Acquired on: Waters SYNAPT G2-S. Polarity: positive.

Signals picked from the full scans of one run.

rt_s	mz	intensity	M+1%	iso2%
641	397.285	4.6e2	-	-
642	435.254	3.6e2	-	-
643	451.245	6.9e2	-	-
643	479.263	4.8e2	-	-
643	535.314	4.0e2	45	-
643	279.094	4.0e2	-	-
643	306.138	6.1e2	-	-
643	254.667	3.9e2	-	-
643	388.177	5.2e2	-	-
643	389.212	4.6e2	-	-
643	318.186	3.7e2	-	-
643	325.194	5.4e2	-	-
643	436.246	3.9e2	-	-
644	270.218	4.4e2	-	-
644	419.220	3.7e2	-	-
644	168.618	4.5e2	-	-
645	271.202	5.9e2	-	-
645	479.247	3.7e2	-	-
646	325.196	6.4e2	-	-
646	534.288	4.6e2	-	-
646	230.054	6.1e2	-	-
647	221.030	5.5e2	-	-
647	304.191	4.7e2	-	-
647	388.179	6.1e2	-	-
647	435.243	5.3e2	-	-
647	353.194	4.0e2	-	-
647	140.002	3.5e2	-	-
647	296.191	4.0e2	-	-
647	479.240	3.6e2	-	-
648	494.259	4.3e2	-	-
648	465.250	3.9e2	-	-
651	479.267	4.5e2	-	-
651	254.667	3.8e2	-	-
651	245.068	4.5e2	-	-
651	490.275	3.5e2	32	81
651	148.012	6.8e2	-	-
651	237.636	6.5e2	-	-
651	140.002	3.8e2	-	-
651	489.265	3.9e2	-	-
653	273.665	3.9e2	-	-
653	298.109	4.9e2	-	-
653	451.242	3.6e2	-	-
653	464.256	3.5e2	-	-
653	230.053	5.1e2	-	-
654	317.198	4.7e2	52	-
654	475.249	4.8e2	-	-
654	353.194	4.1e2	-	-
654	148.015	4.0e2	-	-
654	519.325	3.5e2	-	-
655	254.666	5.3e2	-	-
655	168.619	4.5e2	-	-
655	255.170	3.9e2	-	-
656	409.221	3.7e2	-	-
657	499.296	3.5e2	-	-
657	149.009	3.4e2	-	-
657	432.204	4.6e2	-	-
657	353.197	4.2e2	-	-
658	409.228	4.5e2	-	-
659	449.252	3.8e2	-	-
659	381.145	3.4e2	-	-
659	562.313	4.2e2	-	-
659	389.211	5.7e2	-	-
659	388.176	4.4e2	39	-
659	490.262	4.2e2	-	-
659	494.259	3.8e2	-	-
659	317.199	6.1e2	-	-
660	260.668	4.3e2	-	-
660	434.255	4.1e2	-	-
661	534.286	5.7e2	-	-
661	503.290	4.1e2	-	-
661	476.278	5.5e2	-	-
665	231.636	6.5e2	-	-
666	271.204	4.7e2	-	-
666	213.160	4.6e2	-	-
666	419.241	3.9e2	-	-
666	254.668	4.0e2	-	-
666	303.070	6.7e2	-	-
666	387.195	5.1e2	-	-
666	306.138	3.6e2	-	-
667	245.067	4.9e2	-	-
667	296.194	3.9e2	-	-
667	562.317	4.6e2	-	-
667	389.209	4.0e2	-	-
667	435.252	3.8e2	-	-
667	485.280	4.9e2	-	-
667	409.222	5.2e2	-	-
668	315.139	4.4e2	-	-
669	451.238	5.3e2	-	-
669	318.191	4.0e2	-	-
669	271.202	4.7e2	-	-
669	507.325	4.6e2	-	-
669	271.205	4.2e2	-	-
669	168.618	3.9e2	-	-
669	149.009	3.7e2	-	-
669	544.307	3.5e2	-	-
670	489.264	5.4e2	-	-
671	389.211	4.3e2	-	-
671	479.253	3.6e2	-	-
671	292.140	3.6e2	-	-
671	260.666	3.6e2	-	-
671	432.207	3.5e2	-	-
672	148.014	6.5e2	-	-
672	435.242	4.9e2	-	-
672	419.237	3.7e2	-	-
673	168.619	3.8e2	-	-
673	349.180	3.5e2	-	-
673	476.278	5.5e2	-	-
673	434.259	3.5e2	-	-
673	475.249	6.9e2	-	-
674	294.694	3.4e2	-	-
674	534.283	5.8e2	-	-
674	562.316	5.5e2	-	-
674	519.328	3.6e2	-	-
675	432.205	4.2e2	-	-
677	451.242	3.9e2	27	-
677	279.093	3.7e2	-	-
677	464.254	6.1e2	-	-
677	148.010	3.7e2	-	-
678	296.194	4.8e2	-	-
678	255.169	3.9e2	-	-
679	230.053	5.1e2	-	-
679	534.287	5.0e2	-	-
679	449.250	3.4e2	-	-
680	237.636	6.2e2	28	-
680	451.247	4.5e2	-	-
680	310.192	4.0e2	-	-
680	270.218	3.8e2	-	-
681	507.327	4.7e2	-	-
681	140.003	4.6e2	-	-
681	435.252	3.7e2	-	-
681	317.701	3.9e2	-	-
682	254.666	5.9e2	-	-
682	430.238	3.9e2	-	-
682	596.271	3.8e2	-	-
682	191.147	3.6e2	-	-
682	213.160	6.0e2	-	-
682	271.203	5.9e2	-	-
682	148.012	5.8e2	-	-
682	479.263	6.1e2	36	-
683	435.246	5.5e2	-	-
683	304.191	4.5e2	-	-
683	562.313	3.9e2	-	-
683	168.619	3.7e2	-	-
684	397.281	5.8e2	-	-
684	489.266	4.1e2	-	-
684	389.213	5.2e2	-	-
684	325.193	4.0e2	-	-
684	302.692	4.4e2	-	-
686	562.318	5.3e2	-	-
686	260.666	4.1e2	30	-
686	355.131	3.7e2	-	-
686	503.288	3.5e2	-	-
686	388.177	4.0e2	-	-
686	430.236	3.5e2	-	-
686	389.208	4.6e2	-	-
686	353.208	3.5e2	-	-
686	306.137	3.9e2	-	-
687	489.267	5.3e2	-	-
687	436.244	3.5e2	-	-
687	476.249	3.5e2	-	-
688	255.170	3.5e2	-	-
688	245.068	6.7e2	-	-
688	534.279	4.2e2	-	-
691	544.304	5.8e2	-	-
691	430.235	6.0e2	-	-
691	148.012	4.9e2	-	-
691	476.279	4.2e2	-	-
692	230.053	4.1e2	-	-
692	562.316	5.8e2	-	-
692	475.249	5.6e2	-	-
692	296.194	4.1e2	-	-
692	435.233	6.3e2	-	-
693	148.013	4.9e2	-	-
694	371.229	5.4e2	-	-
694	270.218	3.8e2	-	-
694	419.237	5.4e2	-	-
694	221.030	5.1e2	-	-
694	479.267	5.9e2	-	-
694	298.109	5.2e2	-	-
694	451.250	3.7e2	-	-
695	490.279	3.5e2	-	-
695	140.003	3.4e2	-	-
695	148.015	3.4e2	-	-
696	424.255	3.6e2	-	-
696	165.022	5.3e2	-	-
696	213.161	4.5e2	-	-
697	435.251	5.3e2	-	-
697	435.227	5.1e2	-	-
697	389.210	6.6e2	-	-
697	485.277	5.1e2	-	-
697	317.700	3.5e2	-	-
697	237.635	5.0e2	44	-
697	260.666	3.7e2	33	-
697	273.664	3.6e2	-	-
697	397.283	5.4e2	-	-
698	140.003	3.8e2	-	-
698	393.207	5.1e2	-	-
698	435.217	3.5e2	-	-
699	310.192	4.3e2	-	-
699	273.664	3.4e2	-	-
700	254.665	5.5e2	-	-
700	494.262	4.6e2	-	-
700	494.259	6.0e2	-	-
700	479.264	5.8e2	-	-
701	485.277	4.5e2	38	-
701	294.671	3.6e2	-	-
702	213.161	5.6e2	-	-
702	596.266	3.4e2	-	-
704	168.618	5.8e2	-	-
704	388.182	5.2e2	-	-
704	490.272	4.8e2	-	-
704	508.326	3.7e2	-	-
704	485.282	5.1e2	-	-
705	419.223	4.1e2	-	-
705	294.669	4.6e2	-	-
706	302.692	3.9e2	-	-
706	451.239	3.5e2	-	-
706	355.130	3.8e2	-	-
706	534.292	3.6e2	-	-
706	434.259	3.5e2	-	-
706	435.253	6.4e2	27	-
706	237.635	5.6e2	-	-
706	485.276	3.5e2	-	-
707	544.305	5.6e2	-	-
707	148.013	4.0e2	-	-
707	352.193	3.6e2	-	-
708	302.691	5.6e2	-	-
708	435.232	4.4e2	-	-
708	310.191	3.5e2	-	-
708	503.292	3.9e2	40	-
708	424.256	3.8e2	-	-
708	408.215	3.4e2	-	-
709	260.666	4.3e2	-	-
710	304.190	6.2e2	-	-
710	430.239	4.0e2	-	-
710	299.111	5.3e2	-	-
710	213.161	4.4e2	-	-
710	270.220	4.0e2	-	-
711	387.198	5.3e2	-	-
711	435.250	4.4e2	-	-
712	419.240	4.4e2	-	-
712	408.226	3.7e2	-	-
712	451.250	3.8e2	-	-
712	494.266	4.9e2	-	-
713	237.635	5.2e2	-	-
713	273.665	3.8e2	-	-
713	304.190	5.4e2	-	-
713	296.193	5.0e2	-	-
714	230.053	4.5e2	-	-
714	434.257	4.5e2	-	-
714	490.277	3.6e2	-	-
714	520.324	3.6e2	-	-
714	408.226	3.4e2	-	-
714	450.239	4.7e2	-	-
714	480.247	3.9e2	-	-
715	279.094	4.1e2	-	-
715	69.034	6.0e2	-	-
717	231.638	6.4e2	-	-
717	291.140	5.9e2	-	-
718	494.259	6.9e2	-	-
718	317.698	3.8e2	-	-
718	432.205	6.7e2	-	-
718	479.241	6.4e2	-	-
718	476.247	4.0e2	-	-
719	479.264	6.8e2	-	-
719	355.131	4.3e2	-	-
719	479.274	4.0e2	-	-
720	419.220	5.1e2	-	-
720	148.013	4.7e2	-	-
720	254.667	6.4e2	-	-
720	237.633	3.8e2	-	-
720	302.691	3.6e2	-	-
720	325.699	4.5e2	-	-
720	310.191	4.6e2	35	-
720	273.664	4.2e2	-	-
721	432.207	5.3e2	-	-
722	408.222	5.3e2	-	-
722	237.636	5.7e2	-	-
723	465.249	4.7e2	-	-
723	230.052	4.2e2	-	-
723	539.246	3.7e2	-	-
723	296.196	6.0e2	-	-
723	255.169	3.9e2	-	-
723	499.293	3.8e2	-	-
723	260.667	4.7e2	-	-
724	560.299	3.5e2	-	-
724	534.288	3.6e2	-	-
724	419.233	3.6e2	-	-
725	168.618	5.0e2	-	-
725	294.667	3.5e2	-	-
725	270.218	4.3e2	-	-
726	140.001	3.5e2	-	-
726	296.194	5.0e2	-	-
726	148.012	3.8e2	-	-
727	475.247	6.8e2	-	-
727	245.067	4.6e2	-	-
727	563.318	3.6e2	-	-
727	303.066	3.5e2	-	-
727	317.697	3.9e2	-	-
727	435.248	6.5e2	-	-
727	310.192	5.2e2	-	-
728	449.251	4.9e2	-	-
728	298.109	4.7e2	-	-
728	397.281	6.9e2	-	-
728	503.290	4.7e2	-	-
729	254.665	5.4e2	-	-
729	294.669	4.7e2	-	-
729	419.221	3.8e2	-	-
729	432.205	6.6e2	-	-
729	451.237	3.7e2	-	-
730	435.218	3.6e2	-	-
733	310.191	4.3e2	54	-
733	294.693	3.5e2	-	-
733	304.188	4.7e2	-	-
733	165.022	3.4e2	-	-
733	515.290	4.4e2	-	-
734	317.701	4.0e2	-	-
734	432.204	6.6e2	30	-
735	260.667	4.7e2	-	-
736	430.236	4.5e2	41	-
736	260.665	5.4e2	-	-
736	310.192	4.5e2	-	-
736	476.247	3.9e2	-	-
736	273.664	6.0e2	-	-
736	534.284	5.9e2	-	-
736	534.289	4.9e2	-	-
736	213.161	3.8e2	-	-
736	563.315	3.7e2	-	-
736	352.194	3.7e2	-	-
737	168.618	3.9e2	-	-
738	231.636	6.3e2	-	-
738	465.252	4.2e2	-	-
738	336.230	4.4e2	-	-
739	165.022	4.1e2	-	-
739	462.263	4.0e2	-	-
739	318.189	4.3e2	-	-
739	419.239	5.3e2	-	-
740	544.309	5.3e2	-	-
740	435.257	5.1e2	-	-
740	298.109	5.2e2	-	-
740	260.664	3.7e2	-	-
740	158.997	3.5e2	-	-
741	476.245	4.0e2	-	-
741	310.193	3.5e2	-	-
742	291.137	6.3e2	-	-
742	490.276	3.8e2	-	-
742	489.260	4.8e2	29	-
742	260.667	4.2e2	-	-
742	450.235	6.6e2	-	-
742	408.216	3.4e2	-	-
742	479.243	3.7e2	-	-
744	260.663	4.2e2	-	-
744	279.096	3.9e2	-	-
745	508.320	3.5e2	-	-
745	560.298	4.3e2	28	-
745	544.305	7.0e2	-	-
745	419.221	4.8e2	-	-
745	140.002	5.5e2	-	-
746	294.669	4.5e2	-	-
746	336.228	3.8e2	-	-
747	534.280	4.5e2	-	-
747	408.229	3.4e2	-	-
747	563.321	4.0e2	-	-
747	465.248	3.4e2	-	-
747	371.226	4.0e2	-	-
748	424.255	3.8e2	-	-
748	419.227	3.7e2	-	-
748	389.206	4.9e2	-	-
748	318.189	5.2e2	-	-
748	499.295	5.0e2	-	-
748	273.664	4.9e2	-	-
748	304.191	4.9e2	-	-
748	508.325	4.3e2	-	-
748	294.694	5.1e2	-	-
749	291.141	4.9e2	-	-
749	519.329	4.8e2	-	-
749	303.072	3.6e2	-	-
749	165.022	4.7e2	-	-
749	296.193	6.3e2	-	-
749	237.636	6.2e2	-	-
749	310.192	4.7e2	-	-
749	465.250	3.9e2	-	-
749	451.246	3.7e2	-	-
750	508.319	4.2e2	-	-
750	435.234	5.9e2	-	-
750	352.197	4.8e2	-	-
750	563.316	3.6e2	-	-
751	237.638	4.6e2	-	-
751	310.188	4.5e2	-	-
752	298.108	5.5e2	-	-
752	489.265	4.6e2	-	-
752	499.294	4.1e2	-	-
752	336.230	4.0e2	-	-
752	419.241	4.5e2	33	-
753	255.167	3.7e2	-	-
753	260.665	5.5e2	-	-
753	304.192	4.2e2	29	-
753	279.094	4.0e2	-	-
754	515.289	4.9e2	-	-
754	294.694	3.8e2	-	-
